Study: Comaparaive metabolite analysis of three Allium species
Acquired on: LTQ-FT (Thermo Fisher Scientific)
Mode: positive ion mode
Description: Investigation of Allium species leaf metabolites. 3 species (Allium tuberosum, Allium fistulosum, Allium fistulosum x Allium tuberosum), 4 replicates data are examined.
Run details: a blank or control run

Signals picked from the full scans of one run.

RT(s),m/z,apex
3046,1123.720,3.8e4
3046,818.417,2.6e4
3046,865.251,1.6e4
3046,830.265,1.5e4
3046,703.200,1.3e4
3048,309.998,5.1e4
3048,628.185,4.0e4
3048,630.204,2.5e4
3048,702.230,2.4e4
3048,790.271,1.8e4
3048,810.454,1.5e4
3050,701.401,2.2e4
3050,667.166,2.0e4
3050,649.126,1.6e4
3050,613.177,1.5e4
3050,1271.687,1.2e4
3051,594.159,3.0e4
3051,611.159,3.0e4
3051,812.425,2.2e4
3051,556.166,1.2e4
3053,537.159,3.0e4
3055,1041.491,1.8e4
3055,815.185,1.2e4
3057,1139.622,1.9e4
3057,445.121,1.5e4
3057,1101.662,1.3e4
3059,829.263,2.1e4
3059,964.258,2.0e4
3059,1125.728,1.6e4
3059,897.605,1.5e4
3061,519.133,2.5e4
3061,593.172,9.6e3
3063,947.205,1.7e4
3063,436.091,1.6e4
3063,743.180,1.6e4
3063,783.189,1.6e4
3063,819.211,1.4e4
3063,810.338,1.2e4
3065,371.102,4.6e4
3065,776.253,3.3e4
3066,931.229,2.0e4
3066,965.256,1.6e4
3066,810.955,1.4e4
3066,965.302,1.1e4
3068,554.187,2.5e4
3068,568.182,2.0e4
3068,663.456,1.8e4
3068,685.439,1.6e4
3068,399.081,1.4e4
3068,779.216,1.3e4
3070,810.371,2.7e4
3070,667.234,2.4e4
3070,684.260,2.1e4
3070,570.829,1.8e4
3070,723.146,1.7e4
3070,629.185,1.5e4
3070,797.148,1.4e4
3072,715.594,3.3e4
3072,555.168,1.8e4
3072,1124.760,1.6e4
3072,924.300,1.1e4
3074,963.257,2.8e4
3074,794.247,1.7e4
3076,575.108,2.0e4
3076,540.147,1.8e4
3076,377.047,1.7e4
3076,1073.318,1.4e4
3080,1253.542,5.1e4
3080,612.292,2.3e4
3080,778.216,2.1e4
3080,777.256,1.9e4
3080,376.027,1.4e4
3082,382.030,3.5e4
3082,703.200,1.6e4
3082,593.149,1.6e4
3083,889.239,4.7e4
3083,594.158,2.5e4
3083,778.249,2.1e4
3083,627.380,1.6e4
3083,642.201,1.4e4
3085,553.263,3.1e4
3085,818.920,2.3e4
3087,641.575,2.1e4
3087,745.193,2.0e4
3087,815.198,1.7e4
3087,539.137,1.5e4
3087,540.939,1.2e4
3087,850.202,1.0e4
3089,891.237,3.5e4
3089,810.438,3.2e4
3089,1101.666,2.3e4
3089,595.157,2.3e4
3089,628.208,2.2e4
3089,702.231,2.2e4
3089,378.022,1.5e4
3089,743.179,1.5e4
3089,1072.315,1.1e4
3089,811.377,1.1e4
3091,705.212,3.2e4
3091,311.995,1.9e4
3091,519.149,1.6e4
3091,554.196,1.2e4
3093,776.205,2.3e4
3093,628.220,1.5e4
3093,539.140,1.3e4
3093,555.193,1.2e4
3095,371.102,4.1e4
3095,780.229,2.6e4
3095,741.214,2.2e4
3095,569.192,1.9e4
3095,469.361,1.0e4
3097,854.250,2.2e4
3097,610.245,1.6e4
3099,890.239,3.9e4
3099,554.187,2.9e4
3099,519.132,2.1e4
3099,611.159,2.1e4
3099,704.226,1.8e4
3099,850.279,1.8e4
3099,855.191,1.4e4
3099,924.252,1.2e4
3099,379.030,1.1e4
3099,865.248,1.1e4
3101,570.830,3.0e4
3101,742.181,1.8e4
3101,893.282,1.4e4
3101,810.956,1.2e4
3102,663.456,1.5e4
3102,889.213,1.3e4
3102,558.172,1.2e4
3102,609.204,1.0e4
3102,718.212,9.3e3
3104,611.278,1.8e4
3106,612.212,1.7e4
3106,776.268,1.7e4
3106,377.035,1.5e4
3106,810.339,1.4e4
3106,925.251,1.0e4
3106,776.163,8.7e3
3108,570.327,2.9e4
3108,609.314,2.7e4
3108,629.185,2.1e4
3108,1272.691,1.6e4
3108,851.217,1.5e4
3108,779.204,1.2e4
3112,470.359,2.5e4
3112,575.107,2.4e4
3112,649.127,2.2e4
3112,852.233,1.9e4
3112,742.183,1.6e4
3112,641.575,1.5e4
3112,1272.790,1.3e4
3114,777.207,1.7e4
3116,371.102,4.1e4
3116,892.237,2.3e4
3116,380.042,1.1e4
3118,1123.720,4.9e4
3118,555.185,3.1e4
3118,519.132,1.9e4
3120,642.224,1.7e4
3122,684.260,2.7e4
3122,715.594,2.1e4
3122,1072.316,2.1e4
3122,702.231,2.0e4
3122,810.371,2.0e4
3122,608.270,1.6e4
3122,797.133,1.3e4
3122,897.609,1.1e4
3122,779.217,9.8e3
3124,818.919,2.2e4
3124,237.188,1.4e4
3124,742.216,1.3e4
3124,609.204,8.5e3
3126,864.236,1.3e4
3127,817.214,5.0e4
3127,776.254,3.8e4
3127,311.996,2.6e4
3127,865.252,1.5e4
3127,792.228,1.1e4
3127,703.233,9.2e3
3129,704.198,2.0e4
3129,777.194,1.5e4
3129,1102.668,1.4e4
3129,1123.537,8.6e3
3131,810.454,1.7e4
3131,663.457,1.4e4
3131,998.263,8.5e3
3133,469.349,1.2e4
3135,1139.624,1.8e4
3135,667.166,1.6e4
3135,570.829,1.4e4
3135,629.184,1.4e4
3135,925.254,1.3e4
3137,553.264,2.0e4
3137,642.225,1.7e4
3137,812.424,1.5e4
3139,381.037,5.0e4
3139,778.217,2.2e4
3139,1014.311,2.1e4
3139,569.193,1.9e4
3139,791.222,1.6e4
3139,851.279,1.6e4
3141,611.279,2.1e4
3141,781.231,1.2e4
3141,777.268,1.2e4
3143,1086.333,1.9e4
3143,743.180,1.1e4
3145,797.403,2.0e4
3145,715.595,1.9e4
3145,942.289,1.7e4
3145,1272.791,1.0e4
3147,777.220,3.1e4
3147,893.282,2.1e4
3147,642.201,2.0e4
3147,376.051,1.5e4
3147,538.142,1.0e4
3147,643.226,9.1e3
3149,1101.668,1.4e4
3149,872.165,1.0e4
3149,607.255,9.4e3
3151,1038.492,5.1e4
3151,1125.654,3.8e4
3151,782.192,3.6e4
3151,555.168,3.0e4
3151,704.226,2.0e4
3151,716.217,1.9e4
3151,557.174,1.9e4
3151,610.214,1.9e4
3151,1271.785,1.8e4
3151,797.148,1.5e4
3151,520.146,1.4e4
3151,791.273,1.4e4
3151,236.178,9.0e3
3153,1124.725,3.4e4
3153,810.438,2.7e4
3153,701.401,1.5e4
3155,858.210,2.1e4
3155,818.418,1.8e4
3155,815.199,1.4e4
3155,743.210,1.3e4
3157,703.201,1.9e4
3157,816.990,1.9e4
3157,537.168,1.0e4
3157,810.957,9.5e3
3158,1141.669,1.9e4
3158,687.186,1.8e4
3158,707.172,1.6e4
3158,855.192,1.5e4
3158,1125.764,1.2e4
3158,864.233,1.1e4
3158,737.362,1.0e4
3158,850.204,9.8e3
3158,716.248,9.0e3
3160,308.001,4.5e4
3160,963.259,2.2e4
3160,236.181,2.0e4
3160,1072.318,1.8e4
3160,629.209,1.3e4
3160,593.148,9.8e3
3160,864.314,9.7e3
3162,810.891,1.6e4
3162,718.243,1.1e4
3164,776.194,1.4e4
3164,797.186,1.3e4
3164,938.320,9.1e3
3166,309.998,4.2e4
3166,469.348,1.1e4
3166,379.045,1.1e4
3166,852.219,1.0e4
3168,780.230,2.5e4
3168,649.128,2.3e4
3168,1042.487,1.6e4
3168,723.383,1.6e4
3170,570.328,1.9e4
3170,726.468,1.6e4
3170,539.139,1.3e4
3174,309.998,4.0e4
3174,810.875,2.0e4
3174,777.208,1.9e4
3174,1019.225,1.8e4
3174,792.223,1.6e4
3174,629.184,1.5e4
3176,811.908,1.3e4
3176,1103.713,1.3e4
3178,378.022,1.4e4
3180,798.167,4.4e4
3180,382.031,3.4e4
3180,1495.668,1.8e4
3182,308.001,4.6e4
3182,694.500,2.4e4
3182,865.252,2.2e4
3182,1078.275,2.1e4
3182,642.200,1.7e4
3182,797.148,1.4e4
3182,1040.325,1.2e4
3182,1139.624,7.8e3
3184,829.265,2.2e4
3184,817.264,1.7e4
3184,556.166,1.3e4
3184,781.230,1.0e4
3184,1123.515,9.0e3
3186,609.314,2.4e4
3186,1274.749,2.0e4
3186,792.231,1.5e4
3186,702.243,1.0e4
3188,377.047,1.3e4
3189,790.234,3.8e4
3189,1074.315,1.8e4
3189,964.260,1.2e4
3189,612.211,1.2e4
3189,1139.699,9.5e3
3191,794.247,2.4e4
3191,575.108,2.2e4
3191,864.237,1.8e4
3191,818.267,1.2e4
3191,855.191,1.0e4
3193,966.257,1.3e4
3193,791.272,1.2e4
3193,743.180,8.0e3
3195,799.163,3.9e4
3195,783.189,2.7e4
3195,629.185,2.1e4
3195,280.249,1.7e4
3195,855.250,1.5e4
3195,687.190,1.5e4
3195,778.202,1.2e4
3195,469.363,9.7e3
3195,1040.459,6.4e3
3197,663.457,2.0e4
3197,852.234,1.5e4
3197,779.217,1.1e4
3199,568.184,1.4e4
3201,1042.487,1.4e4
3201,680.484,1.4e4
3201,554.197,1.3e4
3201,875.185,1.2e4
3201,755.247,1.2e4
3201,800.163,1.2e4
3201,609.224,9.5e3
3203,271.189,1.9e4
3203,925.253,1.6e4
3205,742.183,1.4e4
3205,716.254,1.3e4
3205,864.313,1.1e4
3205,777.269,8.1e3
3205,852.217,7.7e3
3207,932.229,2.8e4
3207,790.223,2.1e4
3207,791.234,2.0e4
3207,892.236,1.9e4
3207,1039.325,1.3e4
3207,815.196,1.3e4
3207,1271.787,1.3e4
3207,924.218,1.1e4
3207,1139.622,7.9e3
3209,1039.496,3.2e4
3209,557.174,1.7e4
3211,537.163,1.7e4
3211,519.132,1.5e4
3211,758.281,1.3e4
3211,235.185,9.4e3
3213,702.232,2.3e4
3213,609.314,1.4e4
3213,593.149,1.2e4
3215,931.230,3.8e4
3215,669.177,1.9e4
3215,743.211,8.4e3
3217,1123.755,3.2e4
3217,1255.543,2.4e4
3217,852.396,1.2e4
3217,703.203,9.5e3
3219,309.999,4.9e4
3219,1020.226,1.8e4
3219,865.296,1.2e4
3221,726.466,2.2e4
3221,1015.311,1.5e4
3221,608.271,1.4e4
3221,718.214,1.3e4
3223,702.203,4.2e4
3223,924.301,1.4e4
3223,1040.452,1.1e4
3223,819.213,1.1e4
3223,235.170,8.4e3
3225,854.251,2.9e4
3225,649.128,2.2e4
3225,553.598,1.9e4
3225,311.996,1.9e4
3225,877.267,1.7e4
3225,930.262,1.0e4
3225,630.215,8.8e3
3225,1253.492,8.7e3
3227,1118.733,2.9e4
3227,716.217,2.2e4
3229,718.230,4.5e4
3229,723.147,2.5e4
3229,948.206,2.4e4
3229,942.290,2.1e4
3229,1272.691,1.9e4
3229,1006.248,1.8e4
3229,851.279,1.6e4
